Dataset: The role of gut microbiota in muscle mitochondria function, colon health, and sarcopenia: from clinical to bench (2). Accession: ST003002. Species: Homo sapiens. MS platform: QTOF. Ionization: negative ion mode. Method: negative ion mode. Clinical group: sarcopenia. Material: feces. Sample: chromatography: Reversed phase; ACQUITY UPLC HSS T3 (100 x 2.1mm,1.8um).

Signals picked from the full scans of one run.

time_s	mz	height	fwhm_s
501	576.253	3.7e2	2
501	353.228	3.5e2	2
502	498.324	4.5e2	3
502	212.911	3.2e2	7
502	500.913	3.1e2	5
502	518.337	5.4e2	4
502	224.826	4.1e2	5
503	117.020	4.1e2	6
503	255.821	6.1e2	7
503	178.834	5.2e2	8
503	176.837	5.2e2	5
503	222.829	4.2e2	4
503	143.868	3.9e2	6
504	219.845	7.7e2	5
504	257.819	6.7e2	6
504	199.902	5.9e2	5
504	279.767	3.1e2	3
504	172.884	4.9e2	5
504	145.864	3.9e2	5
504	507.308	2.6e2	4
505	221.842	3.9e2	5
506	476.274	6.0e2	5
506	201.906	3.5e2	3
506	160.935	3.4e2	2
506	114.949	3.0e2	2
506	192.958	4.6e2	15
506	198.907	2.8e2	3
507	634.888	3.3e2	25
507	471.346	5.1e2	2
507	383.326	3.6e2	2
508	281.248	8.4e2	17
508	186.158	3.5e2	7
508	270.974	3.2e2	5
508	422.266	1.0e3	4
509	143.991	3.2e2	6
509	556.347	2.9e2	5
509	449.326	1.4e3	3
509	552.201	1.3e3	4
509	512.321	5.7e2	2
509	905.559	5.5e2	2
509	433.331	3.8e2	2
510	537.254	1.0e3	4
510	485.302	4.3e2	3
510	364.251	5.6e2	3
511	455.314	5.9e2	3
511	60.988	3.3e2	13
511	650.865	3.2e2	9
511	241.181	9.7e2	23
511	119.947	3.6e2	9
512	225.926	8.4e2	15
512	465.303	2.7e2	3
513	221.842	4.0e2	4
513	277.769	2.4e2	2
513	195.932	3.7e2	15
514	557.319	3.4e2	3
514	554.343	4.7e2	4
515	160.936	3.7e2	20
515	523.308	6.0e2	10
515	469.278	3.7e2	2
516	445.235	3.9e2	3
516	201.905	3.5e2	8
516	770.861	3.1e2	30
516	172.884	3.1e2	4
516	567.296	2.7e2	2
516	197.190	4.0e2	15
517	460.282	8.4e2	4
517	211.946	6.3e2	8
517	143.990	3.7e2	4
517	521.293	4.4e2	5
518	101.925	4.1e2	15
518	634.888	3.7e2	9
518	650.865	3.5e2	20
519	465.302	3.5e2	4
520	514.337	6.1e2	3
520	510.235	5.6e2	5
520	212.909	2.7e2	3
521	927.542	1.0e3	4
521	550.244	7.0e2	4
521	534.279	6.3e2	5
521	550.208	4.4e2	2
521	102.924	2.8e2	8
522	456.258	6.8e2	4
522	196.038	4.2e2	2
523	429.240	4.4e2	5
523	159.939	3.8e2	27
524	373.273	3.8e2	2
525	141.016	1.0e3	52
525	284.931	3.2e2	6
525	194.989	3.0e2	4
526	185.154	1.1e3	5
526	612.259	8.9e2	5
527	530.300	1.1e3	5
527	480.307	7.7e2	4
527	201.025	6.3e2	37
527	532.299	3.8e2	4
527	307.203	3.0e2	2
527	347.258	3.9e2	4
528	345.242	6.0e2	11
528	465.302	2.6e2	5
528	537.322	4.2e2	6
529	192.958	3.1e2	9
529	101.925	3.0e2	4
529	204.971	2.7e2	8
529	195.933	3.4e2	14
530	199.902	4.4e2	16
530	197.190	3.5e2	13
530	101.002	4.9e2	51
530	500.913	3.2e2	5
531	241.793	3.5e2	9
531	466.293	3.0e2	2
532	285.242	9.1e2	3
532	373.273	4.3e2	3
532	143.991	4.0e2	8
533	313.237	3.4e2	3
533	351.254	6.8e2	3
534	295.227	1.0e3	3
534	455.245	5.4e2	6
534	198.906	3.6e2	6
534	119.947	3.2e2	12
535	160.936	4.0e2	31
535	194.989	3.5e2	4
535	218.876	5.1e2	13
535	211.946	4.1e2	10
535	170.888	3.6e2	19
536	225.926	7.0e2	19
536	101.925	3.7e2	10
536	258.215	2.3e2	3
538	241.793	3.2e2	4
538	185.154	1.2e3	4
538	955.968	5.5e2	84
539	563.269	8.2e2	4
539	192.958	2.4e2	4
540	438.293	3.9e2	3
542	536.206	8.3e2	4
542	521.258	4.6e2	4
542	983.990	3.3e2	23
543	255.196	4.8e2	52
543	212.910	3.3e2	7
543	458.273	1.1e3	4
543	346.246	4.2e2	19
543	199.902	3.1e2	6
544	431.256	1.3e3	4
544	455.300	1.3e3	4
544	395.279	3.1e2	2
544	580.362	4.8e2	3
545	583.335	3.4e2	3
546	143.991	3.5e2	7
546	170.887	3.4e2	3
547	343.247	5.1e2	2
547	379.248	1.2e3	3
547	211.946	3.7e2	3
548	457.291	3.9e2	2
548	411.265	4.4e2	2
549	593.285	5.9e2	3
550	211.170	4.2e2	4
552	201.906	5.8e2	36
552	138.019	3.4e2	5
553	213.186	9.6e2	11
553	119.948	3.3e2	4
554	297.243	1.3e3	7
556	457.291	7.6e2	6
556	313.237	6.5e2	3
556	515.207	3.4e2	4
556	560.191	9.3e2	3
556	138.890	5.1e2	3
556	536.130	3.6e2	2
556	435.246	2.6e2	2
557	773.567	1.1e3	3
557	435.310	8.3e2	5
557	471.277	5.1e2	5
557	433.248	6.5e2	4
557	83.931	2.4e2	5
558	137.892	1.2e3	5
559	562.222	6.3e2	4
559	547.274	3.9e2	2
560	194.988	3.5e2	5
561	568.360	8.9e2	5
561	101.002	4.7e2	23
561	494.323	3.2e2	2
561	119.948	3.0e2	6
561	626.273	5.6e2	6
562	571.334	1.1e3	5
562	544.315	4.3e2	4
562	269.211	1.1e3	4
562	471.346	4.1e2	2
563	456.258	3.4e2	7
563	545.320	6.3e2	3
564	212.910	4.0e2	23
564	429.240	2.8e2	6
565	983.990	3.0e2	7
566	245.894	8.9e2	14
566	209.948	1.3e3	14
566	197.906	4.8e2	18
567	351.253	1.1e3	3
567	141.016	9.7e2	23
568	197.962	5.2e2	110
568	213.186	1.4e3	23
569	160.936	3.0e2	6
570	255.196	3.4e2	10
571	455.240	3.1e2	6
571	164.836	2.8e2	9
573	983.990	2.7e2	10
574	194.989	2.9e2	8
575	371.279	4.7e2	3
576	465.303	3.8e2	17
577	450.297	2.9e2	3
577	138.019	3.3e2	10
578	526.373	5.5e2	9
578	369.263	4.5e2	3
578	249.185	4.1e2	3
579	295.227	1.1e3	6
579	347.279	7.1e2	3
579	500.912	3.7e2	37
580	281.247	1.3e3	10
581	227.201	5.4e2	15
581	253.794	4.9e2	18
583	335.234	4.6e2	2
583	457.292	3.9e2	7
583	160.936	2.7e2	6
583	97.931	6.6e2	43
583	786.838	2.7e2	6
584	515.207	5.9e2	5
584	101.925	4.7e2	54
585	433.247	7.5e2	5
585	463.180	5.5e2	4
585	162.913	4.3e2	4
585	216.880	4.1e2	2
585	469.255	3.2e2	3
585	403.279	5.9e2	2
585	217.853	5.6e2	2
585	199.850	5.4e2	2
585	455.240	5.3e2	3
586	414.267	6.0e2	5
586	212.910	5.3e2	55
586	974.418	5.1e2	3
586	973.417	5.0e2	3
588	271.226	3.8e2	3
590	480.307	1.2e3	4
590	381.260	7.6e2	6
590	460.098	3.4e2	3
591	465.301	2.9e2	5
591	162.914	5.1e2	3
591	439.175	4.0e2	4
591	373.250	3.3e2	3
591	435.231	3.0e2	4
592	357.216	8.0e2	5
592	359.214	3.3e2	2
592	599.523	3.2e2	2
592	236.816	4.2e2	13
592	235.820	3.0e2	10
593	955.968	3.7e2	41
593	153.868	1.0e3	13
594	155.865	8.5e2	15
595	209.948	4.7e2	9
595	347.280	3.2e2	2
596	409.250	1.2e3	3
596	747.553	8.0e2	2
596	701.533	5.5e2	2
596	458.250	5.3e2	3
596	323.234	3.1e2	2
596	473.198	3.0e2	2
596	433.295	4.4e2	4
596	612.893	2.6e2	4
597	174.967	2.5e2	3
597	397.294	6.2e2	3
598	255.791	4.2e2	7
598	253.793	4.4e2	8
598	199.850	3.1e2	18
598	141.016	4.5e2	10
599	465.302	3.6e2	17
601	297.152	4.3e2	8
602	265.147	7.2e2	9
602	227.201	6.6e2	10
602	174.968	3.0e2	3
602	469.257	3.1e2	15
604	980.012	3.5e2	7
605	311.168	3.2e2	5
605	333.219	7.9e2	4
605	379.246	4.9e2	3
605	382.219	4.8e2	3
605	138.891	4.6e2	5
606	101.925	3.5e2	16
607	201.906	6.2e2	21
609	439.245	4.4e2	7
609	217.854	2.4e2	5
609	371.279	7.8e2	3
609	271.227	6.6e2	4
609	347.235	4.0e2	2
611	980.011	2.7e2	5
612	251.200	7.2e2	3
612	253.793	6.1e2	8
612	464.313	1.2e3	5
613	564.237	3.6e2	4
613	255.791	3.3e2	7
613	612.893	3.2e2	14
613	465.309	3.9e2	5
613	507.312	3.6e2	5
614	540.350	3.4e2	2
615	256.844	2.9e2	4
617	339.290	5.1e2	2
617	439.215	7.9e2	3
618	983.989	3.8e2	46
619	249.962	3.2e2	10
620	373.294	6.6e2	3
620	349.250	5.0e2	3
620	114.990	4.0e2	3
621	155.865	5.4e2	6
621	389.245	4.4e2	3
621	413.289	6.2e2	3
621	465.303	3.6e2	7
621	162.839	3.3e2	5
622	199.851	3.8e2	6
622	255.791	3.7e2	4
623	253.794	6.7e2	5
623	153.868	6.1e2	7
623	351.230	4.1e2	2
624	301.217	6.4e2	3
626	319.263	5.1e2	3
627	469.256	4.2e2	10
627	537.123	8.0e2	3
628	621.544	5.4e2	5
628	277.253	5.4e2	5
628	101.925	4.1e2	29
630	277.216	8.8e2	3
631	212.910	4.2e2	20
631	227.201	1.3e3	3
631	249.962	3.6e2	14
632	197.962	3.5e2	9
632	174.966	3.0e2	6
632	465.303	2.7e2	5
633	389.245	3.0e2	2
633	255.791	3.6e2	8
634	153.868	4.8e2	21
634	271.227	1.0e3	4
634	347.235	9.5e2	4
635	235.820	3.9e2	9
637	253.793	5.0e2	9
637	156.944	3.9e2	18
637	227.201	8.5e2	4
637	199.850	3.6e2	10
638	155.865	4.1e2	10
640	103.977	4.1e2	14
642	955.967	4.2e2	19
643	599.365	7.7e2	16
644	654.305	3.3e2	5
645	327.231	4.7e2	2
645	174.967	3.4e2	7
646	311.168	7.6e2	21
646	983.989	4.3e2	26
646	155.865	4.0e2	7
649	253.216	1.0e3	4
650	353.264	7.6e2	3
650	375.311	6.6e2	3
650	612.893	3.6e2	44
651	413.245	8.1e2	4
651	415.215	4.3e2	2
652	786.839	2.8e2	4
652	309.279	3.2e2	6
654	253.793	4.0e2	3
654	303.232	4.4e2	2
655	153.868	5.5e2	8
655	770.861	4.3e2	171
656	155.865	3.7e2	6
657	199.850	5.5e2	38
658	162.913	7.0e2	32
662	114.990	3.3e2	13
662	101.925	3.5e2	4
663	365.246	7.2e2	3
663	379.157	5.5e2	2
663	159.919	4.8e2	28
663	429.193	3.9e2	2
664	341.211	7.3e2	3
664	138.890	6.8e2	12
665	417.275	6.9e2	3
665	235.820	4.1e2	20
665	599.365	2.4e2	2
665	146.966	2.8e2	8
666	236.817	6.6e2	22
666	241.217	4.8e2	2
668	258.863	5.3e2	18
668	243.899	3.3e2	2
668	101.925	3.0e2	4
669	415.260	1.0e3	4
669	482.301	5.3e2	21
669	479.209	4.5e2	2
670	156.944	8.7e2	14
670	417.258	4.2e2	3
670	84.939	3.2e2	4
670	113.926	5.6e2	36
672	983.989	3.4e2	29
673	268.953	8.7e2	156
673	500.912	4.9e2	123
674	155.865	3.7e2	6
674	174.967	3.6e2	29
674	628.870	3.0e2	6
675	253.793	3.6e2	3
675	161.883	3.1e2	4
675	768.861	4.0e2	231
675	466.305	3.0e2	3
676	60.988	5.5e2	164
